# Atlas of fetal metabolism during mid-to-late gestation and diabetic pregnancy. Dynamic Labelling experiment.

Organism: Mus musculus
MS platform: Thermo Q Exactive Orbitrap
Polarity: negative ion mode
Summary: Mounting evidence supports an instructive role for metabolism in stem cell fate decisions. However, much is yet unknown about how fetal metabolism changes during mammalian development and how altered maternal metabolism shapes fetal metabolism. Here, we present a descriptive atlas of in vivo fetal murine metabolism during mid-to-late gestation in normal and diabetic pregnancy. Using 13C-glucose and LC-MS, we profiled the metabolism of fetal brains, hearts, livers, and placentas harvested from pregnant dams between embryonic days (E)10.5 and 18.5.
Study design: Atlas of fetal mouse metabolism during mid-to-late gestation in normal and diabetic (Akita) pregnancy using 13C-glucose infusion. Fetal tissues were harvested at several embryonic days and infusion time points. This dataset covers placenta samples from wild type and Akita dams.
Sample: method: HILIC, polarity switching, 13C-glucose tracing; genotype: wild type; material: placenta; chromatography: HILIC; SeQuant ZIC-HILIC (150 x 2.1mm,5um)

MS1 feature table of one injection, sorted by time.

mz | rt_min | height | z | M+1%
234.982 | 10.77 | 1.5e5 | - | -
88.011 | 10.77 | 1.5e5 | - | -
147.028 | 10.77 | 1.4e5 | - | -
374.976 | 10.77 | 1.4e5 | 1 | 33
371.973 | 10.77 | 1.1e5 | - | -
625.184 | 10.77 | 9.9e4 | - | -
405.027 | 10.77 | 7.7e4 | - | -
130.997 | 10.77 | 7.2e4 | - | -
319.565 | 10.77 | 7.1e4 | - | -
214.004 | 10.77 | 6.2e4 | - | -
217.015 | 10.77 | 5.7e4 | - | -
215.007 | 10.77 | 5.3e4 | - | -
89.014 | 10.77 | 5.1e4 | - | -
332.959 | 10.77 | 5.0e4 | 1 | 29
235.986 | 10.77 | 5.0e4 | - | -
290.967 | 10.77 | 4.9e4 | - | -
310.977 | 10.77 | 4.7e4 | 1 | 29
236.989 | 10.77 | 4.6e4 | - | -
406.031 | 10.77 | 4.5e4 | - | -
450.946 | 10.77 | 4.3e4 | 1 | 41
148.032 | 10.77 | 4.2e4 | - | -
169.010 | 10.77 | 3.9e4 | - | -
228.974 | 10.77 | 2.8e4 | - | -
274.975 | 10.77 | 2.7e4 | - | -
149.035 | 10.77 | 2.6e4 | - | -
424.088 | 10.77 | 2.6e4 | - | -
157.004 | 10.77 | 2.2e4 | - | -
132.001 | 10.77 | 2.2e4 | - | -
103.039 | 10.77 | 2.1e4 | - | -
151.000 | 10.77 | 1.9e4 | - | -
116.024 | 10.77 | 1.7e4 | - | -
218.018 | 10.77 | 1.7e4 | - | -
527.969 | 10.77 | 1.7e4 | - | -
250.986 | 10.77 | 1.7e4 | - | -
394.951 | 10.77 | 1.6e4 | - | -
90.017 | 10.77 | 1.5e4 | - | -
259.970 | 10.77 | 1.2e4 | - | -
296.999 | 10.82 | 2.4e5 | 1 | 31
293.996 | 10.82 | 1.8e5 | 1 | 23
191.026 | 10.82 | 1.4e5 | - | -
662.120 | 10.82 | 7.7e4 | - | -
293.044 | 10.82 | 6.2e4 | - | -
191.030 | 10.82 | 5.9e4 | - | -
189.123 | 10.82 | 5.6e4 | - | -
111.003 | 10.82 | 3.0e4 | - | -
250.957 | 10.82 | 2.7e4 | - | -
199.133 | 10.82 | 1.6e4 | - | -
111.044 | 10.82 | 1.3e4 | - | -
259.913 | 10.82 | 9.7e3 | - | -
303.035 | 10.88 | 3.8e4 | - | -
642.024 | 10.88 | 3.6e4 | - | -
402.009 | 10.88 | 2.4e4 | - | -
154.964 | 10.88 | 2.3e4 | - | -
189.040 | 10.88 | 2.1e4 | - | -
251.041 | 10.88 | 1.8e4 | - | -
118.040 | 10.88 | 1.3e4 | - | -
144.065 | 10.88 | 1.2e4 | - | -
194.081 | 10.88 | 1.0e4 | - | -
131.081 | 10.93 | 1.8e5 | - | -
301.530 | 10.93 | 1.7e5 | 2 | 30
648.031 | 10.93 | 1.0e5 | 1 | 36
632.070 | 10.93 | 9.9e4 | - | -
629.060 | 10.93 | 9.8e4 | 1 | 41
503.957 | 10.93 | 8.6e4 | - | -
157.013 | 10.93 | 6.2e4 | - | -
304.540 | 10.93 | 5.9e4 | - | -
724.027 | 10.93 | 4.9e4 | - | -
525.939 | 10.93 | 3.6e4 | - | -
651.041 | 10.93 | 3.3e4 | - | -
815.155 | 10.93 | 3.3e4 | - | -
670.012 | 10.93 | 3.3e4 | - | -
746.009 | 10.93 | 3.3e4 | - | -
354.060 | 10.93 | 3.0e4 | - | -
599.096 | 10.93 | 2.2e4 | - | -
194.945 | 10.93 | 2.1e4 | - | -
122.906 | 10.93 | 1.2e4 | - | -
228.204 | 10.93 | 9.9e3 | - | -
175.023 | 10.99 | 1.5e5 | - | -
205.034 | 10.99 | 9.4e4 | - | -
264.951 | 10.99 | 3.6e4 | - | -
294.879 | 10.99 | 3.0e4 | - | -
201.039 | 10.99 | 1.4e4 | - | -
221.117 | 10.99 | 1.2e4 | - | -
360.970 | 11.05 | 2.2e5 | 1 | 24
252.923 | 11.05 | 1.3e5 | - | -
363.980 | 11.05 | 8.2e4 | 1 | 23
311.000 | 11.05 | 7.5e4 | - | -
312.890 | 11.05 | 7.4e4 | - | -
366.989 | 11.05 | 6.9e4 | - | -
368.021 | 11.05 | 6.6e4 | - | -
260.892 | 11.05 | 4.8e4 | - | -
263.040 | 11.05 | 4.6e4 | - | -
398.954 | 11.05 | 4.2e4 | - | -
187.119 | 11.05 | 2.9e4 | - | -
360.868 | 11.05 | 2.8e4 | - | -
220.899 | 11.05 | 2.7e4 | - | -
330.901 | 11.05 | 2.7e4 | - | -
161.092 | 11.05 | 2.6e4 | - | -
438.947 | 11.05 | 2.4e4 | - | -
235.912 | 11.05 | 2.1e4 | - | -
376.944 | 11.05 | 2.0e4 | - | -
198.917 | 11.05 | 1.8e4 | - | -
382.951 | 11.05 | 1.5e4 | - | -
168.989 | 11.05 | 1.5e4 | - | -
86.023 | 11.05 | 1.2e4 | - | -
305.046 | 11.05 | 1.1e4 | - | -
98.954 | 11.05 | 9.9e3 | - | -
322.884 | 11.05 | 9.5e3 | - | -
238.909 | 11.10 | 4.8e4 | - | -
158.943 | 11.10 | 3.6e4 | - | -
307.994 | 11.10 | 2.2e4 | - | -
282.899 | 11.10 | 9.2e3 | - | -
400.860 | 11.15 | 1.2e4 | - | -
174.917 | 11.15 | 1.1e4 | - | -
286.067 | 11.21 | 2.2e5 | - | -
326.060 | 11.21 | 7.1e4 | - | -
154.997 | 11.21 | 6.1e4 | - | -
286.012 | 11.21 | 3.8e4 | - | -
279.072 | 11.21 | 3.6e4 | - | -
116.982 | 11.21 | 2.8e4 | - | -
287.051 | 11.21 | 2.7e4 | - | -
132.922 | 11.21 | 2.3e4 | - | -
256.895 | 11.21 | 2.2e4 | - | -
360.887 | 11.21 | 1.8e4 | - | -
390.980 | 11.21 | 1.5e4 | - | -
134.016 | 11.21 | 1.3e4 | - | -
97.028 | 11.21 | 9.0e3 | - | -
333.078 | 11.26 | 4.2e4 | - | -
368.998 | 11.26 | 3.3e4 | - | -
818.260 | 11.26 | 1.9e4 | 2 | 65
199.953 | 11.26 | 1.8e4 | - | -
300.902 | 11.26 | 1.5e4 | - | -
357.883 | 11.26 | 1.5e4 | - | -
370.001 | 11.26 | 1.5e4 | - | -
372.008 | 11.26 | 1.4e4 | - | -
304.060 | 11.32 | 1.8e5 | - | -
740.185 | 11.32 | 1.1e5 | - | -
554.085 | 11.32 | 7.4e4 | - | -
398.872 | 11.32 | 1.6e4 | - | -
240.889 | 11.32 | 1.6e4 | - | -
178.933 | 11.32 | 1.5e4 | - | -
637.072 | 11.32 | 1.2e4 | - | -
412.861 | 11.32 | 1.2e4 | - | -
288.908 | 11.32 | 1.0e4 | - | -
103.002 | 11.32 | 9.7e3 | - | -
153.066 | 11.38 | 1.1e5 | - | -
350.859 | 11.38 | 7.2e4 | 1 | 22
240.870 | 11.38 | 5.4e4 | - | -
615.090 | 11.38 | 5.3e4 | - | -
99.924 | 11.38 | 5.2e4 | - | -
238.869 | 11.38 | 4.3e4 | - | -
234.871 | 11.38 | 3.2e4 | - | -
134.893 | 11.38 | 3.0e4 | - | -
143.914 | 11.38 | 2.6e4 | - | -
196.909 | 11.38 | 2.3e4 | - | -
239.870 | 11.38 | 2.1e4 | - | -
270.888 | 11.38 | 1.8e4 | - | -
899.286 | 11.38 | 1.7e4 | 2 | 60
299.912 | 11.38 | 1.6e4 | - | -
264.908 | 11.38 | 1.6e4 | - | -
334.895 | 11.38 | 1.5e4 | - | -
305.215 | 11.38 | 1.2e4 | - | -
166.046 | 11.38 | 9.9e3 | - | -
188.938 | 11.43 | 8.5e4 | - | -
320.895 | 11.43 | 6.6e4 | - | -
306.076 | 11.43 | 6.4e4 | - | -
224.915 | 11.43 | 5.5e4 | - | -
253.038 | 11.43 | 4.5e4 | - | -
244.905 | 11.43 | 3.7e4 | - | -
237.870 | 11.43 | 3.6e4 | - | -
295.048 | 11.43 | 3.0e4 | - | -
236.869 | 11.43 | 1.9e4 | - | -
198.935 | 11.43 | 1.9e4 | - | -
293.890 | 11.43 | 1.7e4 | - | -
177.902 | 11.43 | 1.7e4 | - | -
254.906 | 11.43 | 1.7e4 | - | -
325.183 | 11.43 | 1.2e4 | - | -
347.987 | 11.43 | 1.1e4 | - | -
209.090 | 11.43 | 8.7e3 | - | -
386.032 | 11.49 | 2.2e5 | - | -
139.006 | 11.49 | 1.8e5 | - | -
78.958 | 11.49 | 1.8e5 | - | -
162.959 | 11.49 | 1.1e5 | - | -
134.972 | 11.49 | 6.2e4 | - | -
196.928 | 11.49 | 4.7e4 | - | -
206.949 | 11.49 | 4.1e4 | - | -
156.954 | 11.49 | 4.0e4 | - | -
380.861 | 11.49 | 3.0e4 | - | -
258.903 | 11.49 | 2.3e4 | - | -
236.921 | 11.49 | 2.2e4 | - | -
420.854 | 11.49 | 2.2e4 | - | -
294.903 | 11.49 | 2.1e4 | - | -
260.928 | 11.49 | 2.1e4 | - | -
310.877 | 11.49 | 1.9e4 | - | -
319.898 | 11.49 | 1.9e4 | - | -
438.845 | 11.49 | 1.4e4 | - | -
166.060 | 11.49 | 1.3e4 | - | -
172.928 | 11.49 | 1.2e4 | - | -
166.956 | 11.49 | 1.1e4 | - | -
114.957 | 11.49 | 1.0e4 | - | -
